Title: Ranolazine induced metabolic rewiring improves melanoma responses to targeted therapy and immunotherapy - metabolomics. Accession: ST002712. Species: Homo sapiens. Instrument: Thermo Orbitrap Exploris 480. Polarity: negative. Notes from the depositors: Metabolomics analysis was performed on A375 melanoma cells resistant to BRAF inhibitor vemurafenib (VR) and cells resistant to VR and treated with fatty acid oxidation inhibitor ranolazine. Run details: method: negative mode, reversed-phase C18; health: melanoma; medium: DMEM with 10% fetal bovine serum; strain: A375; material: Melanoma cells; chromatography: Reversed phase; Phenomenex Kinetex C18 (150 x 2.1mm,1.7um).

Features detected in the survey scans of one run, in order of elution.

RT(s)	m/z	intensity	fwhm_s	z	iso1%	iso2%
42	788.971	1.7e5	3	-	-	-
42	101.061	1.7e5	51	-	-	-
42	374.969	1.5e5	6	-	-	-
42	171.048	1.2e5	3	-	-	-
42	96.757	9.3e4	4	-	-	-
42	879.045	6.7e5	3	-	-	-
42	610.970	6.2e5	4	-	-	-
42	181.072	6.0e5	2	-	-	-
42	716.997	5.8e5	3	1	31	-
42	772.997	5.8e5	4	1	28	41
42	568.010	3.8e5	5	-	-	-
42	854.999	3.6e5	4	-	-	-
42	769.010	2.9e5	4	-	-	-
42	582.980	2.3e5	5	-	-	-
42	544.941	2.1e5	4	-	-	-
42	113.993	1.9e5	3	-	-	-
42	87.045	1.7e5	9	-	-	-
42	881.003	1.6e5	3	-	-	-
42	142.975	1.6e5	10	-	-	-
42	462.938	1.6e5	4	-	-	-
42	801.973	1.6e5	4	-	-	-
42	708.966	1.4e5	2	-	-	-
42	774.955	1.3e5	2	-	-	-
42	756.977	1.0e5	2	-	-	-
43	796.958	4.4e5	4	-	-	-
43	70.338	4.1e5	3	-	-	-
43	127.997	3.5e5	9	-	-	-
43	878.961	3.3e5	3	-	-	-
43	508.985	3.3e5	4	-	-	-
43	789.993	2.6e5	2	-	-	-
43	797.001	2.5e5	2	-	-	-
43	748.989	2.4e5	3	-	-	-
43	692.973	2.2e5	3	-	-	-
43	68.780	2.1e5	3	-	-	-
43	702.980	2.1e5	3	-	-	-
43	115.076	2.0e5	4	-	-	-
43	947.031	1.9e5	4	-	-	-
43	170.043	1.9e5	2	-	-	-
43	672.991	1.8e5	7	-	-	-
43	481.983	1.7e5	3	-	-	-
43	77.892	1.4e5	2	-	-	-
43	872.037	1.4e5	2	-	-	-
43	673.995	1.4e5	2	-	-	-
43	881.983	1.2e5	3	-	-	-
43	814.975	1.1e5	3	-	-	-
43	813.016	4.7e5	3	-	-	-
43	865.029	4.1e5	3	-	-	-
43	486.007	3.2e5	6	-	-	-
43	124.002	3.0e5	5	-	-	-
43	961.048	3.0e5	2	-	-	-
43	792.971	2.5e5	3	-	-	-
43	727.019	2.3e5	5	-	-	-
43	79.449	2.3e5	3	-	-	-
43	874.973	2.2e5	5	-	-	-
43	895.017	2.1e5	3	-	-	-
43	946.948	1.7e5	3	-	-	-
43	847.989	1.6e5	6	-	-	-
43	626.944	1.6e5	5	-	-	-
43	569.005	1.4e5	4	-	-	-
43	889.993	1.3e5	5	-	-	-
43	456.008	1.2e5	2	-	-	-
43	114.020	1.2e5	3	-	-	-
43	966.021	1.2e5	2	-	-	-
43	299.099	1.1e5	2	-	-	-
43	100.934	5.6e5	3	-	-	-
43	130.944	5.1e5	3	-	-	-
43	306.981	5.0e5	5	-	-	-
43	359.998	2.3e5	5	-	-	-
43	238.994	2.3e5	6	-	-	-
43	802.014	2.3e5	4	-	-	-
43	799.000	2.2e5	4	-	-	-
43	606.008	2.2e5	5	-	-	-
43	784.029	2.1e5	4	-	-	-
43	755.998	2.0e5	3	-	-	-
43	851.011	1.8e5	5	-	-	-
43	720.011	1.7e5	4	-	-	-
43	843.016	1.7e5	4	-	-	-
43	880.048	1.5e5	3	-	-	-
43	635.013	1.5e5	3	-	-	-
43	871.995	1.4e5	2	-	-	-
43	582.939	1.2e5	4	-	-	-
43	965.978	1.0e5	2	-	-	-
43	128.035	9.8e4	3	-	-	-
43	806.987	7.1e5	6	1	23	-
43	194.989	5.3e5	7	-	-	-
43	145.963	3.0e5	35	-	-	-
43	538.975	2.7e5	4	-	-	-
43	603.973	2.4e5	5	-	-	-
43	637.967	1.7e5	5	-	-	-
43	644.975	1.7e5	3	-	-	-
43	767.979	1.6e5	2	-	-	-
43	726.978	1.6e5	3	-	-	-
43	904.963	1.6e5	4	-	-	-
43	929.993	1.4e5	4	-	-	-
43	471.991	1.4e5	4	-	-	-
44	761.013	2.6e5	4	-	-	-
44	164.072	2.6e5	4	-	-	-
44	685.976	2.1e5	5	-	-	-
44	707.989	1.3e5	3	-	-	-
44	157.087	2.9e5	8	-	-	-
44	746.987	2.6e5	3	-	-	-
44	143.108	2.6e5	24	-	-	-
44	710.969	2.5e5	5	-	-	-
44	683.982	2.2e5	6	-	-	-
44	320.971	2.1e5	6	-	-	-
44	650.968	1.9e5	6	-	-	-
44	925.019	1.9e5	3	-	-	-
44	809.022	1.7e5	3	-	-	-
44	404.998	1.4e5	5	-	-	-
44	679.010	1.2e5	1	-	-	-
44	808.942	9.7e4	2	-	-	-
44	903.006	7.2e5	5	1	28	-
44	888.990	5.1e5	5	-	-	-
44	74.025	4.0e5	19	-	-	-
44	794.966	2.5e5	6	-	-	-
44	822.007	2.3e5	6	-	-	-
44	719.970	2.1e5	4	-	-	-
44	161.046	2.0e5	8	-	-	-
44	813.995	2.0e5	3	-	-	-
44	836.009	1.6e5	2	-	-	-
44	487.001	1.6e5	4	-	-	-
44	941.974	1.3e5	2	-	-	-
44	623.983	1.3e5	4	-	-	-
44	918.979	3.0e5	5	-	-	-
44	664.984	2.5e5	6	2	51	-
44	822.961	2.3e5	5	-	-	-
44	970.993	2.2e5	5	-	-	-
44	768.020	1.9e5	4	-	-	-
44	725.987	1.8e5	7	-	-	-
44	705.986	1.5e5	4	-	-	-
44	683.941	1.2e5	2	-	-	-
44	859.971	1.1e5	3	-	-	-
45	740.958	2.5e5	6	-	-	-
45	765.984	2.5e5	4	-	-	-
45	731.950	1.7e5	3	-	-	-
45	826.478	1.2e5	2	-	-	-
45	912.952	3.5e5	5	-	-	-
45	698.977	2.1e5	4	-	-	-
45	649.029	1.8e5	4	-	-	-
45	732.972	1.5e5	6	-	-	-
45	669.984	1.5e5	3	-	-	-
45	902.921	1.4e5	2	-	-	-
45	615.953	1.1e5	2	-	-	-
45	158.127	1.1e5	2	-	-	-
45	725.486	1.1e5	1	-	-	-
45	644.939	9.5e4	1	-	-	-
45	649.989	3.8e5	5	1	23	-
45	577.010	3.7e5	6	-	-	-
45	113.993	2.0e5	6	-	-	-
45	703.472	1.9e5	4	-	-	-
45	606.999	1.9e5	5	-	-	-
45	707.944	1.8e5	6	-	-	-
45	674.955	1.3e5	6	-	-	-
46	567.986	3.1e5	6	-	-	-
46	142.996	2.2e5	12	-	-	-
46	385.008	2.1e5	4	-	-	-
46	567.028	2.1e5	5	-	-	-
46	837.956	2.1e5	5	-	-	-
46	553.012	2.0e5	6	-	-	-
46	813.955	1.9e5	3	-	-	-
46	346.974	1.8e5	11	-	-	-
46	846.980	1.7e5	6	-	-	-
46	575.495	1.6e5	2	-	-	-
46	496.010	1.4e5	4	-	-	-
46	762.961	6.6e5	5	-	-	-
46	442.993	5.4e5	5	-	-	-
46	668.977	5.0e5	3	-	-	-
46	778.992	4.1e5	5	-	-	-
46	613.960	3.8e5	4	-	-	-
46	546.962	3.5e5	9	-	-	-
46	780.000	3.5e5	4	-	-	-
46	464.959	2.9e5	9	-	-	-
46	836.976	2.9e5	6	-	-	-
46	398.988	2.8e5	7	-	-	-
46	658.955	2.5e5	6	-	-	-
46	594.990	2.5e5	4	-	-	-
46	695.963	2.5e5	3	-	-	-
46	635.994	2.4e5	6	-	-	-
46	764.976	2.4e5	4	-	-	-
46	792.483	2.3e5	2	-	-	-
46	601.979	2.2e5	5	-	-	-
46	691.492	2.1e5	3	-	-	-
46	717.966	2.0e5	2	-	-	-
46	129.006	1.9e5	8	-	-	-
46	860.939	1.7e5	5	-	-	-
46	729.976	1.6e5	3	-	-	-
46	607.472	1.5e5	2	-	-	-
46	832.984	1.5e5	4	-	-	-
46	900.930	1.4e5	5	-	-	-
46	386.943	1.4e5	5	-	-	-
46	952.943	1.4e5	4	-	-	-
46	587.476	1.3e5	3	-	-	-
46	740.979	1.2e5	6	-	-	-
46	341.197	1.2e5	3	-	-	-
46	890.940	1.2e5	2	-	-	-
46	387.038	1.2e5	2	-	-	-
46	575.972	1.1e5	2	-	-	-
46	717.017	9.2e4	2	-	-	-
46	661.970	5.1e5	4	2	41	-
46	926.967	5.0e5	4	1	27	-
